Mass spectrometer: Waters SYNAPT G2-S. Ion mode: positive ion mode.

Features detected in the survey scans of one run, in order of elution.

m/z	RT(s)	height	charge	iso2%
541.267	637	4.7e2	-	-
502.672	637	4.7e2	-	-
302.290	637	4.0e2	-	-
769.127	637	5.1e2	1	-
516.682	637	3.3e2	-	-
1001.310	637	2.3e2	-	-
150.113	637	3.8e2	-	-
510.688	637	3.6e2	-	-
346.312	637	2.5e2	-	-
515.670	638	3.6e2	-	-
59.061	638	3.0e2	-	-
343.234	638	2.7e2	-	-
471.322	638	2.4e2	-	-
385.567	638	2.3e2	-	-
605.550	638	3.2e2	-	-
346.136	638	2.6e2	-	-
541.272	638	3.7e2	1	-
866.194	638	2.4e2	-	-
503.176	639	3.6e2	-	-
508.634	639	3.5e2	-	-
319.223	639	2.5e2	-	-
136.063	639	4.1e2	-	-
605.555	639	3.1e2	-	-
429.040	639	3.5e2	-	-
345.244	639	2.4e2	-	-
211.207	640	2.4e2	-	-
503.680	640	2.3e2	-	-
279.235	640	3.0e2	-	-
594.760	640	2.4e2	-	-
161.060	640	4.3e2	-	-
187.145	640	2.4e2	-	-
382.253	640	3.1e2	-	-
140.002	640	2.6e2	-	-
124.087	640	2.6e2	-	-
1000.305	641	4.0e2	-	-
261.127	641	2.7e2	-	-
502.673	641	4.3e2	-	-
124.025	641	3.3e2	-	-
1032.353	641	2.6e2	-	-
385.066	641	4.8e2	-	-
327.236	641	2.9e2	-	-
139.123	641	3.1e2	-	-
510.683	641	2.9e2	-	-
343.230	642	3.2e2	-	-
503.171	643	3.2e2	-	-
346.311	644	3.0e2	-	-
261.129	644	3.0e2	-	-
508.638	644	4.6e2	-	-
411.284	644	5.5e2	-	-
980.334	645	4.2e2	-	-
171.150	645	2.7e2	-	-
383.266	645	3.5e2	-	-
290.248	645	2.4e2	-	-
302.287	645	2.8e2	-	-
369.251	645	2.5e2	-	-
373.306	645	2.7e2	-	-
343.233	645	2.7e2	-	-
279.236	646	3.6e2	-	-
503.681	646	2.5e2	-	-
111.092	646	4.8e2	-	-
980.322	646	3.8e2	-	-
491.169	646	2.5e2	-	-
1005.336	646	3.5e2	-	-
518.195	646	2.9e2	-	-
383.222	647	2.8e2	-	-
136.061	647	3.9e2	-	-
279.232	647	3.4e2	-	-
866.197	647	2.7e2	-	-
504.177	647	2.6e2	-	-
502.667	647	2.6e2	-	-
259.254	647	2.4e2	-	-
183.194	648	2.6e2	-	-
1004.339	648	2.6e2	-	-
343.299	648	4.4e2	-	-
383.273	648	3.3e2	-	-
411.284	648	4.3e2	-	-
183.113	648	3.3e2	-	-
369.256	648	2.8e2	-	-
1000.302	649	3.6e2	-	-
140.002	649	3.2e2	-	-
198.185	650	2.9e2	-	-
124.088	650	2.6e2	-	-
523.263	651	2.9e2	-	-
286.294	651	2.7e2	-	-
518.200	651	2.7e2	-	-
281.248	651	3.8e2	-	-
285.287	651	2.9e2	-	-
302.288	651	2.7e2	-	-
149.024	651	2.4e2	-	-
261.127	651	2.3e2	-	-
385.067	651	4.6e2	-	-
605.559	651	2.8e2	-	-
321.241	652	2.5e2	-	-
1030.336	653	3.3e2	-	-
503.175	653	2.8e2	2	-
1004.333	653	3.9e2	-	-
329.251	653	5.4e2	-	-
383.268	653	3.1e2	-	-
341.094	653	2.9e2	-	-
604.599	653	2.6e2	-	-
